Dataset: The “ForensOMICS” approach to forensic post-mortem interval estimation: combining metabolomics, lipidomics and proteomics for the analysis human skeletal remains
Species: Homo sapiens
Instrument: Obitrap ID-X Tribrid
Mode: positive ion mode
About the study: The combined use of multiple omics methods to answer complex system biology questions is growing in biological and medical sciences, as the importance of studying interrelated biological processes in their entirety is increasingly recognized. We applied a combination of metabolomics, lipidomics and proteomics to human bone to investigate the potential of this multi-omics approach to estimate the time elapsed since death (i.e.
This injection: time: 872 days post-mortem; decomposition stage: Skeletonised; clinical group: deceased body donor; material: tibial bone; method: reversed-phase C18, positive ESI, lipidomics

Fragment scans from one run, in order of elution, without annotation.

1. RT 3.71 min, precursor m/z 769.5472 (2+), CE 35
MZ:133.086 y:999
MZ:173.461 y:267
MZ:177.112 y:480
MZ:199.125 y:117
MZ:221.138 y:285
MZ:243.151 y:80
MZ:283.175 y:104
MZ:309.191 y:79
MZ:341.342 y:173
MZ:353.217 y:97
MZ:385.368 y:115
MZ:761.535 y:96
MZ:769.542 y:228
MZ:1004.621 y:68
MZ:1005.624 y:81
MZ:1168.848 y:77
MZ:1212.876 y:82
MZ:1300.931 y:85

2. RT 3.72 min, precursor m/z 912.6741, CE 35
MZ:93.064 y:455
MZ:93.070 y:482
MZ:95.085 y:999
MZ:101.921 y:429
MZ:109.101 y:664
MZ:121.101 y:573
MZ:121.953 y:556
MZ:149.133 y:694
MZ:181.866 y:719
MZ:227.127 y:756
MZ:499.877 y:780
MZ:672.175 y:942

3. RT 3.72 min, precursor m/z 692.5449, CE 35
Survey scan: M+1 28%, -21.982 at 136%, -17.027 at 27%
MZ:89.060 y:271
MZ:143.875 y:139
MZ:184.073 y:999
MZ:197.007 y:155
MZ:215.933 y:138
MZ:348.402 y:154
MZ:405.948 y:137
MZ:505.004 y:138
MZ:612.213 y:157
MZ:629.475 y:287
MZ:690.853 y:162

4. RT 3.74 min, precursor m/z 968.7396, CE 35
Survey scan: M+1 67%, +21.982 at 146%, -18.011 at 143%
MZ:97.101 y:237
MZ:109.101 y:222
MZ:133.086 y:374
MZ:135.117 y:199
MZ:144.054 y:180
MZ:147.116 y:231
MZ:152.115 y:209
MZ:169.123 y:210
MZ:175.196 y:189
MZ:187.910 y:189
MZ:207.083 y:192
MZ:246.076 y:216
MZ:339.402 y:250
MZ:451.408 y:213
MZ:467.377 y:230
MZ:505.389 y:234
MZ:790.277 y:208
MZ:968.733 y:999

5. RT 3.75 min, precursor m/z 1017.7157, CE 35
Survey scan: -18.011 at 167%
MZ:113.083 y:21
MZ:125.095 y:16
MZ:351.215 y:23
MZ:353.231 y:21
MZ:538.969 y:16
MZ:545.348 y:16
MZ:673.505 y:19
MZ:687.483 y:35
MZ:735.466 y:42
MZ:832.828 y:16
MZ:883.845 y:16
MZ:911.615 y:20
MZ:927.727 y:17
MZ:929.635 y:84
MZ:939.206 y:20
MZ:943.652 y:21
MZ:999.708 y:41
MZ:1017.722 y:999

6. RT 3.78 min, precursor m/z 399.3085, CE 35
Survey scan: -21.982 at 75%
MZ:63.026 y:14
MZ:231.100 y:15
MZ:296.294 y:23
MZ:300.833 y:17
MZ:305.048 y:14
MZ:316.062 y:17
MZ:399.308 y:999

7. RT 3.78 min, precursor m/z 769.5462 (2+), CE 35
MZ:133.086 y:999
MZ:147.329 y:138
MZ:147.348 y:143
MZ:147.359 y:437
MZ:147.368 y:153
MZ:147.388 y:145
MZ:173.460 y:967
MZ:177.112 y:617
MZ:199.125 y:139
MZ:221.138 y:150
MZ:227.365 y:133
MZ:470.506 y:135
MZ:583.056 y:153
MZ:1012.061 y:145
MZ:1137.645 y:173
MZ:1332.194 y:140
MZ:1374.007 y:157
MZ:1509.626 y:171

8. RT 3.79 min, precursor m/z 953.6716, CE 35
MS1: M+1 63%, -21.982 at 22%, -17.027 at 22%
MZ:95.085 y:10
MZ:105.962 y:16
MZ:105.966 y:19
MZ:121.101 y:10
MZ:133.086 y:20
MZ:288.170 y:9
MZ:551.705 y:10
MZ:570.468 y:11
MZ:583.759 y:11
MZ:588.472 y:15
MZ:594.896 y:13
MZ:641.438 y:13
MZ:697.428 y:12
MZ:745.793 y:12
MZ:852.061 y:11
MZ:865.572 y:13
MZ:900.702 y:11
MZ:953.673 y:999

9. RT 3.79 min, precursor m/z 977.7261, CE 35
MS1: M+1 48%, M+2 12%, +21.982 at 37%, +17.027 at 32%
MZ:353.230 y:51
MZ:647.485 y:158
MZ:721.486 y:112
MZ:977.724 y:999

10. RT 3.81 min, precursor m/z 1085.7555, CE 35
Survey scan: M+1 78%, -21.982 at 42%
MZ:112.035 y:5
MZ:137.019 y:8
MZ:182.230 y:7
MZ:250.847 y:8
MZ:265.164 y:10
MZ:532.243 y:9
MZ:911.706 y:10
MZ:1085.753 y:999

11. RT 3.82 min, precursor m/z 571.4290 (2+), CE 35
MZ:133.086 y:22
MZ:173.456 y:114
MZ:173.465 y:68
MZ:215.065 y:25
MZ:233.076 y:88
MZ:261.145 y:19
MZ:262.534 y:18
MZ:274.963 y:20
MZ:279.074 y:19
MZ:289.103 y:37
MZ:317.209 y:42
MZ:340.327 y:19
MZ:484.742 y:19
MZ:511.411 y:18
MZ:573.370 y:440
MZ:573.415 y:999
MZ:677.386 y:18
MZ:961.277 y:19

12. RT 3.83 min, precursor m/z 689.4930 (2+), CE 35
MZ:173.461 y:22
MZ:184.073 y:22
MZ:353.230 y:41
MZ:409.256 y:24
MZ:435.235 y:10
MZ:575.391 y:16
MZ:673.499 y:10
MZ:691.510 y:999

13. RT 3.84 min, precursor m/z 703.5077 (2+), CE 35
MZ:133.086 y:42
MZ:173.461 y:92
MZ:177.112 y:13
MZ:395.277 y:45
MZ:423.274 y:17
MZ:433.295 y:15
MZ:451.302 y:19
MZ:505.352 y:11
MZ:519.366 y:10
MZ:533.381 y:54
MZ:561.376 y:34
MZ:571.398 y:19
MZ:587.393 y:25
MZ:617.398 y:10
MZ:647.485 y:17
MZ:687.480 y:33
MZ:696.501 y:11
MZ:705.522 y:999

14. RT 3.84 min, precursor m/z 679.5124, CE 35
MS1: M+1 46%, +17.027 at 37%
MZ:152.033 y:37
MZ:313.271 y:39
MZ:507.366 y:60
MZ:661.462 y:41
MZ:679.510 y:999

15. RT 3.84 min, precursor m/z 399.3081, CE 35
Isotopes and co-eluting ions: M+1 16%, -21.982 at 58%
MZ:71.085 y:14
MZ:292.264 y:13
MZ:296.293 y:15
MZ:388.148 y:13
MZ:399.308 y:999

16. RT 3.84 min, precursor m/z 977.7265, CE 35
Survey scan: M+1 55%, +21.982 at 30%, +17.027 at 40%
MZ:353.230 y:45
MZ:647.486 y:128
MZ:721.486 y:105
MZ:977.724 y:999

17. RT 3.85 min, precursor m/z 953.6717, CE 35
MZ:95.085 y:12
MZ:97.065 y:7
MZ:105.962 y:16
MZ:105.966 y:19
MZ:109.101 y:14
MZ:121.101 y:8
MZ:130.165 y:6
MZ:133.086 y:17
MZ:150.011 y:7
MZ:151.112 y:8
MZ:177.112 y:14
MZ:275.201 y:9
MZ:292.096 y:8
MZ:316.211 y:8
MZ:388.823 y:9
MZ:491.373 y:14
MZ:865.585 y:18
MZ:953.673 y:999

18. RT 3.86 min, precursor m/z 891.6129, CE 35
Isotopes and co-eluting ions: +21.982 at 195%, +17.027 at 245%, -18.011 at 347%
MZ:93.070 y:26
MZ:95.085 y:39
MZ:109.101 y:29
MZ:129.974 y:22
MZ:135.117 y:22
MZ:149.006 y:20
MZ:149.973 y:19
MZ:165.085 y:21
MZ:335.219 y:29
MZ:467.374 y:28
MZ:633.834 y:23
MZ:635.377 y:28
MZ:647.487 y:30
MZ:775.498 y:26
MZ:803.530 y:42
MZ:831.601 y:32
MZ:873.608 y:28
MZ:891.618 y:999

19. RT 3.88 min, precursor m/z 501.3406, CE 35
MZ:73.052 y:30
MZ:78.940 y:23
MZ:83.878 y:26
MZ:87.090 y:27
MZ:97.101 y:26
MZ:217.152 y:33
MZ:290.841 y:26
MZ:483.406 y:40
MZ:501.340 y:999

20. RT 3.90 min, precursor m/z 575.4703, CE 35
MZ:152.092 y:819
MZ:184.073 y:919
MZ:271.189 y:846
MZ:281.224 y:971
MZ:343.979 y:928
MZ:540.432 y:999
MZ:550.302 y:921

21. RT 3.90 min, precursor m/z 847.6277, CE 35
MZ:95.085 y:555
MZ:109.101 y:606
MZ:174.995 y:465
MZ:175.040 y:405
MZ:184.073 y:999
MZ:348.288 y:460
MZ:353.231 y:978
MZ:367.208 y:556
MZ:675.510 y:565
MZ:683.316 y:561
MZ:722.863 y:515
MZ:757.536 y:615
MZ:759.506 y:607
MZ:787.531 y:565
MZ:829.561 y:711

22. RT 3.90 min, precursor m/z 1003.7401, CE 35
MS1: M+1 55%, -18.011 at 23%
MZ:353.230 y:38
MZ:673.501 y:133
MZ:674.506 y:6
MZ:721.486 y:100
MZ:1003.740 y:999

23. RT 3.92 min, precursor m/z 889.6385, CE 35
MZ:121.101 y:23
MZ:127.851 y:28
MZ:161.899 y:30
MZ:163.089 y:24
MZ:178.180 y:28
MZ:221.138 y:27
MZ:221.229 y:27
MZ:221.772 y:31
MZ:227.128 y:32
MZ:399.025 y:33
MZ:449.251 y:38
MZ:483.713 y:36
MZ:522.645 y:32
MZ:660.658 y:32
MZ:692.151 y:31
MZ:701.523 y:37
MZ:801.525 y:40
MZ:889.625 y:999

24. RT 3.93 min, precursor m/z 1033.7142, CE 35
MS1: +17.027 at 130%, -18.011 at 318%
MZ:101.085 y:31
MZ:107.084 y:30
MZ:126.849 y:47
MZ:133.086 y:52
MZ:333.937 y:63
MZ:366.331 y:56
MZ:442.912 y:60
MZ:567.451 y:67
MZ:845.614 y:73
MZ:1015.716 y:95
MZ:1033.721 y:999

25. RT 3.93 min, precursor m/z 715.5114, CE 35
MZ:86.102 y:41
MZ:87.044 y:61
MZ:89.060 y:138
MZ:95.086 y:48
MZ:117.091 y:54
MZ:130.124 y:50
MZ:133.087 y:88
MZ:145.157 y:48
MZ:177.113 y:70
MZ:184.074 y:95
MZ:227.129 y:44
MZ:513.365 y:51
MZ:521.729 y:44
MZ:622.957 y:51
MZ:647.488 y:97
MZ:715.515 y:999

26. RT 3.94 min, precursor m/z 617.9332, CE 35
MZ:89.060 y:999
MZ:108.082 y:407
MZ:129.017 y:415
MZ:153.070 y:425
MZ:177.112 y:746
MZ:289.109 y:550
MZ:353.193 y:434
MZ:590.106 y:445

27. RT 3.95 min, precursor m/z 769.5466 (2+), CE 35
MZ:131.070 y:113
MZ:133.086 y:999
MZ:147.333 y:108
MZ:147.343 y:141
MZ:147.352 y:190
MZ:147.362 y:254
MZ:147.392 y:102
MZ:173.456 y:482
MZ:173.466 y:194
MZ:177.112 y:453
MZ:221.138 y:225
MZ:265.166 y:123
MZ:341.342 y:231
MZ:385.367 y:144
MZ:769.537 y:243
MZ:829.611 y:105
MZ:1081.802 y:136
MZ:1398.348 y:106

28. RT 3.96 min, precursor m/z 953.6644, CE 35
MZ:95.085 y:16
MZ:105.966 y:14
MZ:107.085 y:19
MZ:109.101 y:32
MZ:133.086 y:35
MZ:147.117 y:16
MZ:155.841 y:16
MZ:157.066 y:18
MZ:159.102 y:15
MZ:165.836 y:17
MZ:177.112 y:32
MZ:190.116 y:19
MZ:223.147 y:16
MZ:227.127 y:21
MZ:390.082 y:20
MZ:953.672 y:999

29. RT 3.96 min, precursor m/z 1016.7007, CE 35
MZ:107.085 y:39
MZ:109.101 y:60
MZ:110.091 y:36
MZ:122.900 y:36
MZ:130.934 y:40
MZ:260.241 y:61
MZ:329.268 y:51
MZ:527.950 y:54
MZ:565.367 y:62
MZ:727.215 y:55
MZ:880.001 y:63
MZ:928.622 y:78
MZ:942.654 y:56
MZ:1016.707 y:999

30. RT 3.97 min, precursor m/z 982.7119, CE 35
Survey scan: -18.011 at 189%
MZ:109.101 y:74
MZ:121.101 y:74
MZ:123.080 y:49
MZ:133.085 y:67
MZ:135.117 y:47
MZ:161.132 y:50
MZ:275.200 y:48
MZ:293.210 y:53
MZ:348.408 y:53
MZ:434.084 y:49
MZ:470.331 y:49
MZ:493.388 y:48
MZ:589.482 y:88
MZ:615.501 y:61
MZ:700.446 y:48
MZ:757.677 y:52
MZ:821.783 y:51
MZ:982.700 y:999

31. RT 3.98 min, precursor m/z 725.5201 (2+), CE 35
MZ:126.612 y:67
MZ:130.010 y:64
MZ:133.086 y:516
MZ:134.343 y:71
MZ:135.110 y:69
MZ:137.238 y:66
MZ:138.994 y:61
MZ:173.460 y:999
MZ:174.833 y:69
MZ:177.112 y:193
MZ:182.044 y:67
MZ:187.472 y:72
MZ:191.528 y:78
MZ:227.069 y:69
MZ:229.347 y:80
MZ:363.535 y:84
MZ:368.396 y:84
MZ:1071.884 y:97

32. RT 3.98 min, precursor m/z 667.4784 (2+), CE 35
MZ:133.086 y:818
MZ:140.484 y:143
MZ:173.454 y:635
MZ:173.464 y:999
MZ:177.112 y:206
MZ:215.513 y:137
MZ:227.127 y:311
MZ:231.811 y:140
MZ:260.633 y:151
MZ:273.684 y:157
MZ:301.721 y:151
MZ:311.398 y:137
MZ:339.290 y:216
MZ:351.254 y:189
MZ:403.295 y:141
MZ:615.498 y:470
MZ:1056.720 y:165
MZ:1257.104 y:183

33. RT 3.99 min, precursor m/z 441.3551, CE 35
MZ:89.060 y:154
MZ:297.924 y:91
MZ:441.355 y:999

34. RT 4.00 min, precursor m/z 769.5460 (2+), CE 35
MZ:133.086 y:999
MZ:173.453 y:108
MZ:173.462 y:610
MZ:177.112 y:559
MZ:199.125 y:165
MZ:221.138 y:365
MZ:341.341 y:193
MZ:353.217 y:105
MZ:383.244 y:106
MZ:385.369 y:147
MZ:493.390 y:118
MZ:761.032 y:112
MZ:761.536 y:115
MZ:769.544 y:291
MZ:872.535 y:86
MZ:1169.848 y:90
MZ:1212.871 y:98
MZ:1301.932 y:121

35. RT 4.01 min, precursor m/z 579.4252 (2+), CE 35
MZ:112.189 y:55
MZ:117.091 y:51
MZ:127.968 y:49
MZ:130.536 y:47
MZ:133.086 y:385
MZ:133.090 y:61
MZ:149.428 y:53
MZ:155.100 y:47
MZ:173.459 y:999
MZ:177.112 y:194
MZ:184.433 y:54
MZ:191.287 y:60
MZ:218.657 y:60
MZ:331.644 y:70
MZ:364.154 y:64
MZ:482.314 y:68
MZ:505.869 y:64
MZ:571.411 y:78

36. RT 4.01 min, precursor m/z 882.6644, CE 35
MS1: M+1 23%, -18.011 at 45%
MZ:95.085 y:789
MZ:109.101 y:863
MZ:135.116 y:665
MZ:181.965 y:605
MZ:227.810 y:543
MZ:233.080 y:571
MZ:253.143 y:700
MZ:275.198 y:745
MZ:277.215 y:830
MZ:293.211 y:905
MZ:365.955 y:624
MZ:399.491 y:620
MZ:442.991 y:667
MZ:493.389 y:999
MZ:523.486 y:618
MZ:544.414 y:683
MZ:547.359 y:802
MZ:635.358 y:696

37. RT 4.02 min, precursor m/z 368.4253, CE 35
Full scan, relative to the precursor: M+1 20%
MZ:164.920 y:7
MZ:179.970 y:5
MZ:368.426 y:999

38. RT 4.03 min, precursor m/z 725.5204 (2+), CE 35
MZ:133.086 y:999
MZ:173.454 y:177
MZ:173.463 y:494
MZ:177.112 y:508
MZ:199.125 y:78
MZ:221.138 y:235
MZ:229.651 y:77
MZ:243.152 y:108
MZ:283.174 y:78
MZ:341.341 y:84
MZ:353.218 y:82
MZ:385.367 y:77
MZ:717.005 y:100
MZ:725.517 y:148
MZ:828.521 y:78
MZ:1004.623 y:83
MZ:1048.643 y:110
MZ:1256.906 y:76

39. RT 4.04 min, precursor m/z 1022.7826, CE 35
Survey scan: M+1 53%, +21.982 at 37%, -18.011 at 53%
MZ:105.070 y:390
MZ:107.085 y:632
MZ:107.137 y:330
MZ:109.101 y:487
MZ:109.972 y:441
MZ:131.086 y:491
MZ:135.117 y:485
MZ:258.891 y:628
MZ:277.217 y:999
MZ:293.211 y:809
MZ:409.230 y:576
MZ:448.249 y:587
MZ:994.662 y:598

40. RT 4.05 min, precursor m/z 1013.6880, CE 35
MZ:139.076 y:28
MZ:147.914 y:28
MZ:149.846 y:29
MZ:404.196 y:37
MZ:444.145 y:36
MZ:483.397 y:39
MZ:512.623 y:40
MZ:644.895 y:41
MZ:725.540 y:40
MZ:971.366 y:37
MZ:1013.692 y:999

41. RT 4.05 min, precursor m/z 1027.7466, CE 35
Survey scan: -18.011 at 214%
MZ:100.898 y:114
MZ:101.028 y:111
MZ:144.142 y:146
MZ:164.909 y:209
MZ:171.900 y:178
MZ:255.262 y:209
MZ:315.133 y:199
MZ:315.888 y:198
MZ:330.004 y:194
MZ:340.296 y:195
MZ:563.495 y:202
MZ:616.506 y:283
MZ:709.114 y:229
MZ:970.460 y:254
MZ:1027.743 y:999

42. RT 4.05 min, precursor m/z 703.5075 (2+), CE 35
MZ:131.070 y:75
MZ:133.086 y:999
MZ:173.456 y:590
MZ:173.465 y:341
MZ:177.112 y:463
MZ:221.139 y:175
MZ:228.323 y:72
MZ:242.358 y:73
MZ:250.064 y:81
MZ:283.175 y:86
MZ:378.015 y:77
MZ:575.592 y:70
MZ:695.495 y:154
MZ:778.639 y:75
MZ:837.846 y:76
MZ:1005.615 y:87
MZ:1124.824 y:82
MZ:1284.738 y:82

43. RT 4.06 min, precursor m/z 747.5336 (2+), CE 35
MZ:133.086 y:999
MZ:173.456 y:939
MZ:173.465 y:669
MZ:177.112 y:534
MZ:184.074 y:146
MZ:198.549 y:142
MZ:221.138 y:160
MZ:265.165 y:154
MZ:341.341 y:175
MZ:385.369 y:158
MZ:616.304 y:143
MZ:620.575 y:143
MZ:626.976 y:155
MZ:680.149 y:140
MZ:747.538 y:292
MZ:753.307 y:169
MZ:1080.800 y:155
MZ:1213.889 y:214

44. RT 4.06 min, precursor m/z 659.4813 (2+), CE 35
MZ:117.091 y:197
MZ:133.086 y:758
MZ:173.461 y:999
MZ:177.112 y:501
MZ:199.125 y:130
MZ:221.138 y:231
MZ:243.151 y:105
MZ:265.165 y:170
MZ:341.342 y:153
MZ:353.217 y:123
MZ:642.484 y:113
MZ:650.969 y:145
MZ:784.491 y:108
MZ:828.517 y:119
MZ:988.549 y:99
MZ:1036.770 y:103
MZ:1080.803 y:96
MZ:1169.855 y:92

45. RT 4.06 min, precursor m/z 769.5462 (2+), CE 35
MZ:133.086 y:540
MZ:140.394 y:60
MZ:161.540 y:83
MZ:165.700 y:75
MZ:173.453 y:158
MZ:173.462 y:999
MZ:177.112 y:311
MZ:193.806 y:76
MZ:221.139 y:146
MZ:252.918 y:84
MZ:291.965 y:84
MZ:337.545 y:91
MZ:339.289 y:85
MZ:341.340 y:143
MZ:384.631 y:83
MZ:410.612 y:85
MZ:513.742 y:85
MZ:1459.819 y:92

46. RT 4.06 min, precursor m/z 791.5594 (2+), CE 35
MZ:133.086 y:999
MZ:147.330 y:136
MZ:147.341 y:166
MZ:147.349 y:225
MZ:147.360 y:357
MZ:147.370 y:188
MZ:147.379 y:179
MZ:173.462 y:827
MZ:177.112 y:422
MZ:184.073 y:900
MZ:199.126 y:167
MZ:221.138 y:437
MZ:341.341 y:241
MZ:353.217 y:139
MZ:466.492 y:143
MZ:774.563 y:223
MZ:783.046 y:154
MZ:783.546 y:189

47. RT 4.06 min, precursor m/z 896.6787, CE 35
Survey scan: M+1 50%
MZ:93.070 y:420
MZ:95.085 y:709
MZ:97.101 y:484
MZ:102.894 y:314
MZ:107.085 y:450
MZ:109.101 y:572
MZ:121.101 y:594
MZ:135.117 y:747
MZ:151.111 y:542
MZ:180.966 y:539
MZ:217.803 y:559
MZ:227.128 y:999
MZ:303.047 y:524
MZ:426.053 y:636
MZ:526.016 y:623
MZ:617.514 y:623
MZ:861.598 y:765
MZ:896.670 y:712

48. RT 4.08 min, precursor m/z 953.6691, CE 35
MZ:95.085 y:39
MZ:106.954 y:20
MZ:109.101 y:26
MZ:121.101 y:33
MZ:133.086 y:72
MZ:151.111 y:30
MZ:170.019 y:33
MZ:172.874 y:28
MZ:209.177 y:36
MZ:247.760 y:32
MZ:267.088 y:33
MZ:275.200 y:56
MZ:370.261 y:38
MZ:588.468 y:51
MZ:865.579 y:40
MZ:953.670 y:999

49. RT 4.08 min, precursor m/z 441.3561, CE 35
MZ:89.059 y:530
MZ:92.011 y:219
MZ:104.107 y:191
MZ:156.918 y:223
MZ:211.104 y:211
MZ:241.220 y:215
MZ:297.247 y:189
MZ:441.355 y:999

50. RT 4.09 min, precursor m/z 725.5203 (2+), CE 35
MZ:133.086 y:999
MZ:173.462 y:605
MZ:177.112 y:515
MZ:199.125 y:158
MZ:221.138 y:276
MZ:229.651 y:87
MZ:341.342 y:133
MZ:385.367 y:143
MZ:622.540 y:78
MZ:717.513 y:86
MZ:718.014 y:80
MZ:725.518 y:125
MZ:784.487 y:92
MZ:855.514 y:100
MZ:916.566 y:164
MZ:1125.830 y:91
MZ:1212.882 y:93
MZ:1213.881 y:120

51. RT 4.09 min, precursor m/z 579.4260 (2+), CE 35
MZ:117.091 y:148
MZ:133.086 y:999
MZ:173.459 y:933
MZ:177.112 y:356
MZ:199.125 y:189
MZ:221.139 y:174
MZ:265.165 y:144
MZ:313.309 y:101
MZ:450.273 y:98
MZ:609.010 y:86
MZ:635.383 y:95
MZ:687.849 y:96
MZ:696.441 y:97
MZ:740.461 y:99
MZ:775.114 y:84
MZ:784.490 y:101
MZ:812.414 y:87
MZ:919.326 y:96

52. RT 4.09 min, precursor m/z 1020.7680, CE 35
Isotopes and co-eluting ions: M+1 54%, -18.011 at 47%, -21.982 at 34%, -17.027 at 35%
MZ:119.086 y:533
MZ:121.101 y:563
MZ:129.003 y:532
MZ:135.079 y:626
MZ:159.036 y:592
MZ:247.157 y:769
MZ:279.329 y:754
MZ:295.806 y:718
MZ:313.179 y:766
MZ:428.334 y:824
MZ:466.809 y:770
MZ:498.298 y:862
MZ:545.386 y:907
MZ:613.485 y:961
MZ:615.499 y:900
MZ:622.527 y:820
MZ:631.494 y:840
MZ:982.180 y:999

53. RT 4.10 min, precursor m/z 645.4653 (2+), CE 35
MZ:117.091 y:152
MZ:133.086 y:999
MZ:173.457 y:703
MZ:173.467 y:148
MZ:177.112 y:392
MZ:199.125 y:195
MZ:221.138 y:226
MZ:232.016 y:69
MZ:283.176 y:88
MZ:309.191 y:98
MZ:342.238 y:69
MZ:357.337 y:146
MZ:459.148 y:69
MZ:459.282 y:81
MZ:566.770 y:85
MZ:1009.756 y:81
MZ:1040.867 y:94
MZ:1097.803 y:108

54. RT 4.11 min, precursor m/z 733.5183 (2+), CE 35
MZ:133.086 y:999
MZ:173.456 y:468
MZ:173.465 y:371
MZ:177.112 y:665
MZ:221.138 y:193
MZ:231.644 y:73
MZ:271.651 y:86
MZ:274.523 y:75
MZ:310.699 y:78
MZ:312.932 y:86
MZ:313.310 y:208
MZ:350.005 y:74
MZ:357.335 y:118
MZ:458.035 y:76
MZ:490.339 y:91
MZ:580.463 y:83
MZ:644.190 y:102
MZ:899.542 y:95

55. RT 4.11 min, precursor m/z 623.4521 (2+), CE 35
MZ:117.091 y:116
MZ:133.086 y:999
MZ:152.906 y:96
MZ:155.099 y:88
MZ:173.454 y:203
MZ:173.463 y:943
MZ:177.112 y:385
MZ:199.125 y:120
MZ:221.138 y:174
MZ:268.856 y:98
MZ:312.232 y:109
MZ:313.310 y:130
MZ:353.481 y:104
MZ:372.408 y:106
MZ:655.277 y:99
MZ:723.435 y:116
MZ:860.914 y:134
MZ:1029.073 y:111

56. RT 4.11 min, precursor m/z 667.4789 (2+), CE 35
MZ:133.086 y:900
MZ:147.339 y:158
MZ:147.349 y:219
MZ:147.360 y:484
MZ:147.369 y:242
MZ:147.378 y:155
MZ:150.206 y:144
MZ:173.459 y:999
MZ:177.112 y:571
MZ:221.138 y:197
MZ:236.953 y:146
MZ:463.188 y:152
MZ:496.749 y:154
MZ:615.501 y:263
MZ:771.085 y:140
MZ:808.614 y:150
MZ:811.500 y:157
MZ:873.556 y:172

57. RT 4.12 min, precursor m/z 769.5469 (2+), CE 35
MZ:131.070 y:119
MZ:133.086 y:999
MZ:134.089 y:99
MZ:147.353 y:136
MZ:147.363 y:121
MZ:173.463 y:234
MZ:177.112 y:553
MZ:199.125 y:146
MZ:221.138 y:342
MZ:283.175 y:113
MZ:309.191 y:91
MZ:341.342 y:207
MZ:353.218 y:102
MZ:493.389 y:129
MZ:761.538 y:111
MZ:769.543 y:249
MZ:1004.618 y:131
MZ:1092.674 y:99

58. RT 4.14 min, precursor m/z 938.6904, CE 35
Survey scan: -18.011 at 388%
MZ:95.085 y:565
MZ:101.904 y:462
MZ:109.101 y:495
MZ:127.951 y:549
MZ:133.085 y:827
MZ:230.837 y:892
MZ:231.934 y:763
MZ:295.835 y:904
MZ:376.726 y:832
MZ:455.697 y:756
MZ:548.724 y:880
MZ:632.255 y:885
MZ:656.423 y:866
MZ:932.266 y:999

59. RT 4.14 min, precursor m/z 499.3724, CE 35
MZ:89.060 y:999
MZ:105.070 y:551
MZ:138.995 y:611
MZ:164.920 y:549
MZ:210.899 y:495
MZ:294.879 y:491
MZ:362.867 y:837
MZ:374.829 y:521
MZ:425.690 y:604

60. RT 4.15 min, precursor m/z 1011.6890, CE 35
MZ:101.928 y:94
MZ:107.974 y:105
MZ:108.915 y:88
MZ:109.101 y:175
MZ:133.086 y:222
MZ:134.099 y:113
MZ:143.024 y:120
MZ:277.216 y:162
MZ:313.232 y:168
MZ:314.694 y:164
MZ:514.156 y:192
MZ:606.889 y:199
MZ:812.563 y:195
MZ:972.805 y:194
MZ:1011.685 y:999

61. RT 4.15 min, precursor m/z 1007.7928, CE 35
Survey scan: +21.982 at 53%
MZ:109.101 y:574
MZ:118.864 y:627
MZ:131.007 y:761
MZ:179.155 y:868
MZ:280.924 y:826
MZ:686.477 y:999

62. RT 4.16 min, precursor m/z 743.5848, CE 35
MZ:89.121 y:408
MZ:92.987 y:395
MZ:113.139 y:551
MZ:122.837 y:518
MZ:157.882 y:638
MZ:160.016 y:683
MZ:213.967 y:782
MZ:222.898 y:686
MZ:253.825 y:751
MZ:259.040 y:738
MZ:508.372 y:999

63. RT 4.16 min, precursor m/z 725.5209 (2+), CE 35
MZ:133.086 y:999
MZ:147.354 y:139
MZ:147.363 y:177
MZ:147.374 y:125
MZ:173.455 y:180
MZ:173.464 y:264
MZ:177.112 y:567
MZ:199.125 y:196
MZ:221.138 y:331
MZ:243.152 y:106
MZ:265.165 y:106
MZ:341.342 y:180
MZ:385.369 y:103
MZ:717.005 y:109
MZ:717.505 y:85
MZ:725.521 y:255
MZ:960.593 y:128
MZ:1257.911 y:93

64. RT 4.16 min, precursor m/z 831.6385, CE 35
MZ:95.085 y:324
MZ:97.101 y:404
MZ:109.101 y:593
MZ:115.954 y:319
MZ:118.063 y:371
MZ:125.096 y:424
MZ:137.112 y:362
MZ:227.128 y:760
MZ:261.246 y:410
MZ:335.220 y:576
MZ:361.269 y:469
MZ:448.468 y:449
MZ:498.029 y:500
MZ:505.996 y:502
MZ:575.359 y:999
MZ:629.474 y:600
MZ:663.555 y:510
MZ:805.693 y:476

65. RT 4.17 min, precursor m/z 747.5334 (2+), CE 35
MZ:133.086 y:999
MZ:155.099 y:129
MZ:173.456 y:645
MZ:173.465 y:477
MZ:177.112 y:509
MZ:199.125 y:166
MZ:221.138 y:394
MZ:229.652 y:99
MZ:297.315 y:111
MZ:306.405 y:107
MZ:309.190 y:163
MZ:341.341 y:133
MZ:397.244 y:107
MZ:829.522 y:113
MZ:1004.516 y:103
MZ:1080.781 y:106
MZ:1168.846 y:92
MZ:1389.522 y:100

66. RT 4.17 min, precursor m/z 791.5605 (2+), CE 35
MZ:133.086 y:887
MZ:161.117 y:78
MZ:173.459 y:999
MZ:177.112 y:421
MZ:184.073 y:637
MZ:221.138 y:261
MZ:283.175 y:94
MZ:317.696 y:75
MZ:341.344 y:164
MZ:353.216 y:88
MZ:365.127 y:77
MZ:515.063 y:80
MZ:713.516 y:78
MZ:859.150 y:85
MZ:874.480 y:78
MZ:1044.958 y:79
MZ:1130.454 y:87
MZ:1328.254 y:75

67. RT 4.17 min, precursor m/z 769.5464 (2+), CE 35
MZ:133.086 y:999
MZ:161.969 y:95
MZ:166.959 y:101
MZ:173.457 y:830
MZ:173.466 y:298
MZ:177.112 y:567
MZ:179.422 y:101
MZ:199.125 y:108
MZ:221.138 y:258
MZ:243.151 y:110
MZ:385.369 y:135
MZ:413.225 y:126
MZ:427.618 y:95
MZ:505.587 y:120
MZ:597.337 y:105
MZ:769.537 y:145
MZ:979.422 y:109
MZ:1093.679 y:125

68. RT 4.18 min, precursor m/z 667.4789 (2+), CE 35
MZ:133.086 y:999
MZ:147.334 y:147
MZ:147.344 y:149
MZ:147.354 y:419
MZ:147.364 y:344
MZ:147.374 y:250
MZ:173.462 y:825
MZ:177.112 y:464
MZ:199.125 y:244
MZ:221.138 y:314
MZ:268.860 y:139
MZ:269.753 y:140
MZ:270.495 y:149
MZ:313.310 y:178
MZ:339.290 y:271
MZ:391.988 y:158
MZ:412.142 y:151
MZ:1212.237 y:147

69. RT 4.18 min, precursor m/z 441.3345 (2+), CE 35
MZ:130.086 y:260
MZ:130.167 y:132
MZ:133.086 y:146
MZ:173.442 y:140
MZ:173.450 y:236
MZ:173.457 y:999
MZ:173.465 y:470
MZ:173.471 y:265
MZ:248.356 y:147
MZ:291.353 y:143
MZ:298.581 y:166
MZ:321.293 y:168
MZ:322.762 y:143
MZ:396.347 y:468
MZ:441.334 y:633
MZ:593.960 y:157
MZ:662.741 y:168
MZ:866.607 y:167

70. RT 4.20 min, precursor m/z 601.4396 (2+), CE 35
MZ:117.091 y:110
MZ:133.086 y:999
MZ:134.089 y:160
MZ:147.336 y:112
MZ:147.355 y:315
MZ:147.365 y:161
MZ:147.376 y:102
MZ:173.455 y:308
MZ:173.464 y:335
MZ:177.112 y:666
MZ:178.115 y:120
MZ:221.138 y:254
MZ:221.640 y:139
MZ:283.176 y:170
MZ:424.301 y:104
MZ:443.150 y:118
MZ:873.537 y:110
MZ:1009.743 y:158

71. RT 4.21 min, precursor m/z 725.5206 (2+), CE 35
MZ:133.086 y:826
MZ:173.461 y:999
MZ:177.112 y:452
MZ:178.115 y:86
MZ:221.138 y:214
MZ:265.164 y:83
MZ:341.341 y:108
MZ:385.367 y:112
MZ:386.370 y:81
MZ:717.505 y:97
MZ:872.539 y:80
MZ:917.569 y:115
MZ:1125.832 y:79
MZ:1169.851 y:86
MZ:1213.884 y:85
MZ:1257.902 y:119
MZ:1258.904 y:85
MZ:1416.038 y:79

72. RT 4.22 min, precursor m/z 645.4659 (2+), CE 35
MZ:173.459 y:52
MZ:184.073 y:245
MZ:335.219 y:35
MZ:391.246 y:22
MZ:519.365 y:12
MZ:535.398 y:12
MZ:537.375 y:26
MZ:647.485 y:999

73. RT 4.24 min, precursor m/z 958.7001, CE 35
MZ:106.123 y:20
MZ:112.074 y:24
MZ:125.829 y:23
MZ:132.945 y:26
MZ:133.086 y:35
MZ:140.956 y:24
MZ:148.120 y:29
MZ:162.820 y:25
MZ:168.886 y:30
MZ:293.211 y:34
MZ:347.348 y:30
MZ:540.505 y:31
MZ:628.464 y:51
MZ:645.467 y:36
MZ:817.924 y:30
MZ:890.229 y:36
MZ:958.703 y:999

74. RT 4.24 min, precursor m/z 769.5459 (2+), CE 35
MZ:131.070 y:105
MZ:133.086 y:999
MZ:173.460 y:864
MZ:177.112 y:394
MZ:199.125 y:95
MZ:221.138 y:298
MZ:243.151 y:101
MZ:251.664 y:92
MZ:265.165 y:91
MZ:309.192 y:83
MZ:341.342 y:218
MZ:385.368 y:96
MZ:405.757 y:84
MZ:531.432 y:82
MZ:769.544 y:200
MZ:1004.619 y:87
MZ:1080.790 y:93
MZ:1257.899 y:84
